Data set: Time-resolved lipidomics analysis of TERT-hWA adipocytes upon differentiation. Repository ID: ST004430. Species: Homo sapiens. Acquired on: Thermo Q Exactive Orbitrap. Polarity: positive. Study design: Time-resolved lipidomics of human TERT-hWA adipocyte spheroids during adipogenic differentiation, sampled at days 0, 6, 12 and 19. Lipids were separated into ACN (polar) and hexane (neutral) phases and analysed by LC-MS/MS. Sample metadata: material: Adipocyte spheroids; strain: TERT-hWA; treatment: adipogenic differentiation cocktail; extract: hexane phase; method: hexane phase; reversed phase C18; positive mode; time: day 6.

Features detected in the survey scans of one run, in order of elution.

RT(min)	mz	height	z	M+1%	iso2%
5.29	472.3792	2.2e5	1	28	-
5.29	571.4297	7.7e4	-	-	-
5.33	568.4789	6.0e4	-	-	-
5.33	637.9708	5.0e4	-	-	-
5.33	271.2270	2.8e4	-	-	-
5.33	291.8717	2.7e4	-	-	-
5.38	310.3107	1.8e5	-	-	-
5.38	329.3528	8.8e4	-	-	-
5.38	615.4561	6.5e4	-	-	-
5.38	659.4501	5.8e4	-	-	-
5.38	654.4941	4.6e4	-	-	-
5.38	593.9447	4.4e4	-	-	-
5.38	288.1808	3.4e4	-	-	-
5.38	479.3861	3.1e4	-	-	-
5.38	269.1749	2.6e4	-	-	-
5.42	413.3041	1.5e5	-	-	-
5.42	574.3738	1.4e5	-	-	-
5.42	328.3212	9.7e4	-	-	-
5.42	524.4523	8.4e4	-	-	-
5.42	549.9187	4.2e4	-	-	-
5.42	316.2122	3.6e4	-	-	-
5.42	274.1649	2.7e4	-	-	-
5.42	310.9131	2.7e4	-	-	-
5.52	376.0603	8.0e4	-	-	-
5.52	375.3472	7.8e4	-	-	-
5.52	571.9312	5.1e4	-	-	-
5.52	502.4106	4.2e4	-	-	-
5.52	420.4048	3.8e4	-	-	-
5.56	450.3583	2.0e5	1	28	-
5.56	480.4265	9.2e4	-	-	-
5.56	473.3205	8.3e4	-	-	-
5.56	871.5615	7.3e4	-	-	-
5.56	478.3533	6.3e4	-	-	-
5.56	261.1488	5.9e4	-	-	-
5.56	507.3687	5.7e4	-	-	-
5.56	481.2556	5.4e4	-	-	-
5.56	251.1279	4.7e4	-	-	-
5.56	393.3767	4.0e4	-	-	-
5.56	562.8167	3.5e4	-	-	-
5.56	474.3795	3.5e4	-	-	-
5.56	572.8459	2.8e4	-	-	-
5.56	322.2951	2.8e4	-	-	-
5.56	282.1914	2.7e4	-	-	-
5.61	527.4039	8.0e4	-	-	-
5.61	552.3533	4.9e4	-	-	-
5.61	483.3782	4.3e4	-	-	-
5.61	316.2486	3.4e4	-	-	-
5.61	422.2904	3.1e4	-	-	-
5.61	261.2427	3.1e4	-	-	-
5.65	331.2262	9.4e4	-	-	-
5.65	368.8719	3.6e4	-	-	-
5.65	261.2215	3.1e4	-	-	-
5.70	436.3999	1.1e5	-	-	-
5.70	290.8668	1.1e5	-	-	-
5.70	258.9805	3.9e4	-	-	-
5.70	543.3410	3.6e4	-	-	-
5.70	431.9179	3.4e4	-	-	-
5.70	709.8255	3.3e4	-	-	-
5.70	364.3060	3.2e4	-	-	-
5.70	547.3446	3.0e4	-	-	-
5.70	514.8763	2.8e4	-	-	-
5.70	552.7891	2.8e4	-	-	-
5.74	301.2375	1.9e5	-	-	-
5.74	851.5929	1.6e5	-	-	-
5.74	372.3451	6.6e4	-	-	-
5.74	461.3092	5.3e4	-	-	-
5.74	346.2227	4.7e4	-	-	-
5.74	376.3421	4.6e4	-	-	-
5.74	371.1014	4.4e4	-	-	-
5.74	672.7783	3.9e4	-	-	-
5.74	302.2328	3.9e4	-	-	-
5.74	324.2374	3.7e4	-	-	-
5.74	484.8014	3.3e4	-	-	-
5.74	299.2584	3.2e4	-	-	-
5.74	275.2373	3.1e4	-	-	-
5.74	370.1292	3.0e4	-	-	-
5.79	550.3900	1.8e5	-	-	-
5.79	359.2543	7.2e4	-	-	-
5.79	298.3107	6.2e4	-	-	-
5.79	536.1663	5.6e4	-	-	-
5.79	547.4098	5.4e4	-	-	-
5.79	331.3211	5.2e4	-	-	-
5.79	334.8372	4.5e4	-	-	-
5.79	646.4602	3.5e4	-	-	-
5.79	360.8509	3.3e4	-	-	-
5.83	567.3218	1.3e5	1	41	-
5.83	401.3414	1.1e5	-	-	-
5.83	420.3688	9.3e4	-	-	-
5.83	470.8125	6.5e4	-	-	-
5.83	416.8130	4.9e4	-	-	-
5.83	362.3268	4.4e4	-	-	-
5.83	462.1469	3.8e4	-	-	-
5.83	356.3528	3.1e4	-	-	-
5.88	296.2435	8.7e4	-	-	-
5.88	1131.6182	5.3e4	-	-	-
5.88	427.2826	5.2e4	-	-	-
5.88	583.2959	4.8e4	-	-	-
5.88	1103.6227	4.5e4	-	-	-
5.88	419.2590	3.7e4	-	-	-
5.88	1110.6847	3.4e4	-	-	-
5.92	484.3794	1.3e5	-	-	-
5.92	514.4265	9.8e4	-	-	-
5.92	413.3044	6.6e4	-	-	-
5.92	380.2798	3.4e4	-	-	-
5.92	251.0003	3.0e4	-	-	-
5.92	412.4156	2.7e4	-	-	-
5.97	478.1785	1.8e5	1	44	24
5.97	538.1454	1.7e5	1	43	29
5.97	490.3453	1.2e5	1	47	-
5.97	518.3765	9.4e4	-	-	-
5.97	522.3117	8.4e4	1	36	-
5.97	404.8219	3.0e4	-	-	-
5.97	504.3915	2.5e4	-	-	-
6.01	546.4077	1.6e5	-	-	-
6.01	478.3361	1.5e5	1	20	-
6.01	955.5704	9.7e4	-	-	-
6.01	498.2619	7.2e4	-	-	-
6.01	478.4104	5.8e4	-	-	-
6.01	284.1863	4.0e4	-	-	-
6.01	630.8054	3.2e4	-	-	-
6.01	460.7831	2.7e4	-	-	-
6.06	574.3898	2.1e5	-	-	-
6.06	519.3605	1.9e5	1	37	-
6.06	508.8575	3.8e4	-	-	-
6.06	262.2531	2.6e4	-	-	-
6.10	730.2456	1.6e5	1	59	45
6.10	587.3728	4.9e4	-	-	-
6.10	504.3219	3.5e4	-	-	-
6.10	385.2352	2.6e4	-	-	-
6.15	497.2588	2.6e5	-	-	-
6.15	962.6350	1.6e5	1	62	-
6.15	392.2596	1.5e5	-	-	-
6.15	532.3922	1.3e5	1	29	-
6.15	967.5913	1.3e5	1	57	-
6.15	364.3575	9.7e4	-	-	-
6.15	358.8543	8.5e4	-	-	-
6.15	454.3306	4.9e4	-	-	-
6.15	354.3366	3.1e4	-	-	-
6.15	373.0696	3.0e4	-	-	-
6.15	541.4508	2.9e4	-	-	-
6.15	265.1803	2.4e4	-	-	-
6.19	983.5657	2.4e5	1	70	25
6.19	990.6677	7.4e4	1	72	-
6.19	274.1647	2.9e4	-	-	-
6.19	631.8096	2.7e4	-	-	-
6.19	406.7849	2.4e4	-	-	-
6.24	476.3523	1.9e5	-	-	-
6.24	293.1735	4.1e4	-	-	-
6.28	521.2695	1.0e5	-	-	-
6.28	622.3899	6.0e4	-	-	-
6.28	831.5749	4.0e4	-	-	-
6.28	381.3194	3.4e4	-	-	-
6.33	578.4216	6.0e4	-	-	-
6.33	494.8305	5.8e4	-	-	-
6.33	687.4814	5.8e4	-	-	-
6.33	682.5257	4.8e4	-	-	-
6.33	482.3248	4.3e4	-	-	-
6.33	375.0668	3.0e4	-	-	-
6.33	271.2270	2.8e4	-	-	-
6.33	482.8560	2.7e4	-	-	-
6.37	368.4254	2.1e5	1	26	-
6.37	661.4659	9.1e4	1	40	-
6.37	656.5103	6.2e4	1	56	-
6.37	684.5401	5.3e4	-	-	-
6.37	710.5573	4.0e4	-	-	-
6.37	290.1964	4.0e4	-	-	-
6.37	822.4828	3.5e4	-	-	-
6.41	324.3264	1.7e5	-	-	-
6.41	399.3474	4.4e4	-	-	-
6.46	345.3366	4.4e4	-	-	-
6.46	596.5103	3.8e4	-	-	-
6.46	269.0746	3.7e4	-	-	-
6.46	352.2335	3.5e4	-	-	-
6.46	304.2122	3.0e4	-	-	-
6.50	590.4338	2.5e5	-	-	-
6.50	541.2852	2.1e5	-	-	-
6.50	369.2429	1.9e5	-	-	-
6.50	576.4186	1.9e5	-	-	-
6.50	498.3952	6.5e4	-	-	-
6.50	332.8402	4.6e4	-	-	-
6.50	269.1364	3.3e4	-	-	-
6.50	587.3714	3.2e4	-	-	-
6.50	381.3411	2.2e4	-	-	-
6.55	472.3192	2.4e5	1	40	-
6.55	495.3952	1.1e5	-	-	-
6.55	476.3736	4.5e4	-	-	-
6.55	431.3164	3.9e4	-	-	-
6.55	291.8717	3.3e4	-	-	-
6.55	702.5372	2.9e4	-	-	-
6.55	407.3344	2.7e4	-	-	-
6.55	497.8312	2.5e4	-	-	-
6.59	606.4166	1.7e5	1	52	-
6.59	627.3457	8.8e4	-	-	-
6.59	611.3717	7.1e4	-	-	-
6.59	552.4840	5.9e4	-	-	-
6.64	589.3897	1.5e5	-	-	-
6.64	442.3897	9.1e4	-	-	-
6.64	397.3317	8.3e4	-	-	-
6.64	453.2995	3.4e4	-	-	-
6.68	404.3317	1.4e5	1	42	-
